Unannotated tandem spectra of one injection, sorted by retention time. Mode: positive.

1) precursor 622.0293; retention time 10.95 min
peakList = [
    (622.0263, 100),
    (620.4708, 5),
    (620.4048, 8),
    (620.3659, 12),
    (619.3636, 12),
    (540.0054, 10),
    (477.9865, 7),
    (475.9971, 4),
    (399.6865, 5),
    (393.9446, 6),
    (374.9653, 6),
    (245.9433, 4),
    (206.9668, 4),
    (188.9774, 5)
]

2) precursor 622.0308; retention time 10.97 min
peakList = [
    (622.0278, 100),
    (620.3667, 11),
    (619.4059, 6),
    (619.3622, 11),
    (619.3026, 5),
    (558.0240, 5),
    (540.0027, 5),
    (438.2662, 4),
    (393.9754, 4),
    (382.9091, 4),
    (291.9450, 5),
    (267.9406, 4),
    (245.9353, 5),
    (192.9309, 4)
]

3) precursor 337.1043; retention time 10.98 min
peakList = [
    (337.1075, 100),
    (335.2434, 13),
    (325.1768, 13),
    (321.3151, 12),
    (317.2186, 10),
    (315.9724, 8),
    (308.9001, 8),
    (307.8242, 8),
    (291.2133, 10),
    (275.9099, 8),
    (239.0031, 8),
    (220.8711, 13),
    (200.8360, 15),
    (112.9856, 10)
]

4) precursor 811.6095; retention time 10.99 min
peakList = [
    (811.6006, 8),
    (808.5789, 17),
    (807.5787, 9),
    (627.5369, 7),
    (185.0768, 10),
    (184.0740, 100),
    (125.0007, 4)
]

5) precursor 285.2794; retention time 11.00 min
peakList = [
    (285.2773, 100),
    (279.9087, 6),
    (261.8964, 8),
    (257.9023, 6),
    (169.1223, 7),
    (149.1299, 7),
    (128.9662, 8),
    (125.0993, 10),
    (117.0905, 8),
    (101.0584, 6),
    (97.0682, 9),
    (95.0863, 8),
    (85.1012, 11),
    (75.0428, 5)
]

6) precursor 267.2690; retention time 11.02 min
peakList = [
    (242.9263, 37),
    (185.1958, 38),
    (180.9621, 38),
    (167.9679, 49),
    (151.1465, 53),
    (125.1363, 41),
    (123.1116, 38),
    (113.1318, 49),
    (109.0996, 71),
    (95.0850, 43),
    (85.1022, 37),
    (84.0797, 47),
    (83.0851, 34),
    (81.0709, 100)
]

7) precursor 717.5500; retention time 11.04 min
peakList = [
    (717.5586, 21),
    (185.0777, 4),
    (184.0735, 100),
    (124.9996, 5)
]

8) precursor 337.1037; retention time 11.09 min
peakList = [
    (335.3727, 6),
    (299.3127, 21),
    (298.3121, 100),
    (291.7777, 5),
    (289.8699, 5),
    (279.2660, 8),
    (279.0596, 10),
    (257.1227, 8),
    (233.9036, 6),
    (123.0379, 8),
    (119.0938, 6)
]

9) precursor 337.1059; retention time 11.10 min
peakList = [
    (337.1064, 65),
    (335.2283, 11),
    (335.1665, 9),
    (299.3132, 17),
    (298.3116, 100),
    (233.8914, 8),
    (188.9991, 7),
    (185.0073, 9),
    (184.0684, 9),
    (170.1512, 13),
    (126.0537, 7),
    (122.0262, 8),
    (114.0978, 12),
    (97.0981, 9)
]

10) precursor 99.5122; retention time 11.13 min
peakList = [
    (99.5125, 96),
    (97.5134, 25),
    (97.0100, 100),
    (88.0030, 35)
]

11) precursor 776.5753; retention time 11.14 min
peakList = [
    (776.5721, 20),
    (774.6018, 8),
    (773.5900, 7),
    (772.5809, 5),
    (757.5599, 5),
    (756.5640, 6),
    (185.0756, 6),
    (184.0743, 100),
    (124.9990, 7)
]

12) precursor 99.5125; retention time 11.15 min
peakList = [
    (98.0079, 19),
    (97.0100, 100)
]

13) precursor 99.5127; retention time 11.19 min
peakList = [
    (98.0083, 100),
    (97.0075, 70),
    (93.9101, 28),
    (88.0051, 48)
]

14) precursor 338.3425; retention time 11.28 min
peakList = [
    (338.3422, 100),
    (329.2838, 4),
    (321.3129, 9),
    (298.3157, 10),
    (268.2657, 5),
    (264.2673, 20),
    (261.2453, 4),
    (184.0698, 19),
    (156.1357, 4),
    (135.1168, 6),
    (121.1002, 4),
    (114.0910, 8),
    (111.1116, 4),
    (100.0740, 5)
]

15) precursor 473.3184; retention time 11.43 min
peakList = [
    (473.3189, 89),
    (471.3246, 4),
    (418.2532, 10),
    (417.2617, 37),
    (362.1971, 17),
    (361.1945, 100),
    (306.1353, 4),
    (305.1279, 31),
    (250.0706, 7),
    (249.0689, 42)
]

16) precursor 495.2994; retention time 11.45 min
peakList = [
    (495.3022, 100),
    (475.3146, 3),
    (455.3213, 2),
    (452.3172, 4),
    (408.3384, 2),
    (383.7312, 2),
    (376.3027, 2),
    (267.2641, 2),
    (256.2620, 2),
    (250.0702, 2),
    (184.0711, 4),
    (141.9697, 2),
    (124.9992, 2),
    (119.0787, 3)
]

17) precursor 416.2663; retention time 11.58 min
peakList = [
    (416.2681, 18),
    (405.7596, 29),
    (405.2585, 58),
    (404.7565, 92),
    (397.2486, 27),
    (396.8993, 18),
    (396.7545, 65),
    (396.2509, 40),
    (395.7552, 100),
    (394.2553, 25),
    (329.1639, 20),
    (203.0291, 19),
    (97.0314, 19),
    (86.0964, 28)
]

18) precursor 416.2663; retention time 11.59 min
peakList = [
    (405.7582, 26),
    (405.2606, 26),
    (404.7578, 75),
    (396.7494, 27),
    (396.2544, 36),
    (395.7526, 100),
    (356.2192, 13),
    (349.1773, 13),
    (329.1624, 13),
    (240.0884, 16),
    (203.0220, 20),
    (202.0043, 13),
    (145.0498, 14),
    (86.0950, 19)
]

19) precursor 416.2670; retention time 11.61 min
peakList = [
    (405.7512, 39),
    (405.2564, 28),
    (404.7590, 82),
    (397.2543, 39),
    (396.7569, 83),
    (396.2594, 56),
    (395.7587, 100),
    (349.1869, 44),
    (330.1679, 27),
    (329.1546, 40),
    (311.1488, 28),
    (191.0259, 26),
    (174.9967, 27),
    (85.0304, 35)
]

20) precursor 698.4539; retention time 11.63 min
peakList = [
    (698.4489, 33),
    (696.4789, 6),
    (695.9731, 10),
    (184.0735, 100)
]

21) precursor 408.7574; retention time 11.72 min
peakList = [
    (387.2340, 54),
    (359.1855, 44),
    (357.1776, 47),
    (355.2063, 78),
    (352.6859, 54),
    (340.1971, 56),
    (245.2657, 49),
    (198.9746, 45),
    (189.0107, 82),
    (184.0744, 100),
    (141.1639, 42),
    (98.9848, 41),
    (86.0934, 59),
    (85.1012, 54)
]

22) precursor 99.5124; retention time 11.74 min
peakList = [
    (98.0102, 24),
    (97.0091, 100)
]

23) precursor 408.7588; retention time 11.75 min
peakList = [
    (369.1977, 100),
    (354.1996, 85),
    (341.1687, 81),
    (336.1808, 64),
    (237.0976, 72),
    (233.1126, 64),
    (189.0075, 87),
    (187.0002, 87),
    (184.0703, 77),
    (181.0507, 66),
    (172.9946, 83),
    (167.0366, 77),
    (158.9958, 74),
    (142.9743, 70)
]

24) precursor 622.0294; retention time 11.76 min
peakList = [
    (622.0259, 100),
    (620.3732, 18),
    (619.4393, 9),
    (619.3661, 14),
    (619.3416, 13),
    (604.6213, 8),
    (540.0115, 9),
    (413.9774, 8),
    (371.9825, 8),
    (310.3141, 8),
    (309.9582, 10),
    (126.0119, 10),
    (119.0823, 8),
    (117.0921, 12)
]

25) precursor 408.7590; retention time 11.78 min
peakList = [
    (367.1927, 49),
    (363.1986, 56),
    (357.1966, 45),
    (356.8094, 44),
    (354.1939, 73),
    (339.1746, 86),
    (337.1761, 45),
    (331.2083, 60),
    (217.0382, 44),
    (185.0189, 54),
    (163.0138, 54),
    (124.9977, 100),
    (95.0878, 41),
    (86.0954, 46)
]

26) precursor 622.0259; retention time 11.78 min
peakList = [
    (622.0299, 100),
    (620.3621, 6),
    (619.3709, 32),
    (618.4199, 10),
    (558.0187, 6),
    (539.9996, 7),
    (485.4344, 7),
    (393.9669, 5),
    (290.9273, 7),
    (246.9287, 6),
    (233.1746, 5),
    (184.9631, 6),
    (164.9624, 7),
    (99.1157, 7)
]

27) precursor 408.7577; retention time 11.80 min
peakList = [
    (341.1787, 36),
    (339.1779, 27),
    (331.1711, 43),
    (300.1556, 32),
    (217.0350, 35),
    (216.9875, 28),
    (201.0002, 38),
    (189.0068, 47),
    (185.0095, 32),
    (184.9906, 28),
    (184.0755, 100),
    (181.0272, 38),
    (174.9874, 37),
    (153.0232, 52)
]

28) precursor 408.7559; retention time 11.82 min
peakList = [
    (408.7499, 38),
    (387.7466, 41),
    (360.1905, 34),
    (357.1906, 61),
    (354.2003, 53),
    (337.1642, 31),
    (270.0269, 30),
    (262.2506, 32),
    (257.0614, 30),
    (213.0426, 43),
    (202.9915, 37),
    (189.0074, 63),
    (184.0756, 100),
    (173.0300, 44)
]

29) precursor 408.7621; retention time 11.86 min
peakList = [
    (397.7511, 33),
    (397.2613, 73),
    (396.7609, 99),
    (388.2577, 90),
    (387.7524, 100),
    (379.2566, 28),
    (354.1906, 28),
    (348.1682, 29),
    (319.1942, 28),
    (189.0053, 27),
    (184.0758, 36),
    (181.0267, 46),
    (174.9871, 28),
    (125.0039, 34)
]

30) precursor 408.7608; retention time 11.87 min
peakList = [
    (399.2659, 35),
    (397.7559, 46),
    (397.2612, 37),
    (396.7562, 100),
    (388.7508, 51),
    (387.7484, 28),
    (359.2003, 26),
    (357.1857, 32),
    (340.1795, 25),
    (326.1690, 39),
    (184.0749, 59),
    (174.9926, 24),
    (170.9913, 27),
    (86.0969, 32)
]

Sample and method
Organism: Mus musculus
MS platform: maXis
Material: fetal intestine
Treatment: poly I:C, Streptococcus
Dataset: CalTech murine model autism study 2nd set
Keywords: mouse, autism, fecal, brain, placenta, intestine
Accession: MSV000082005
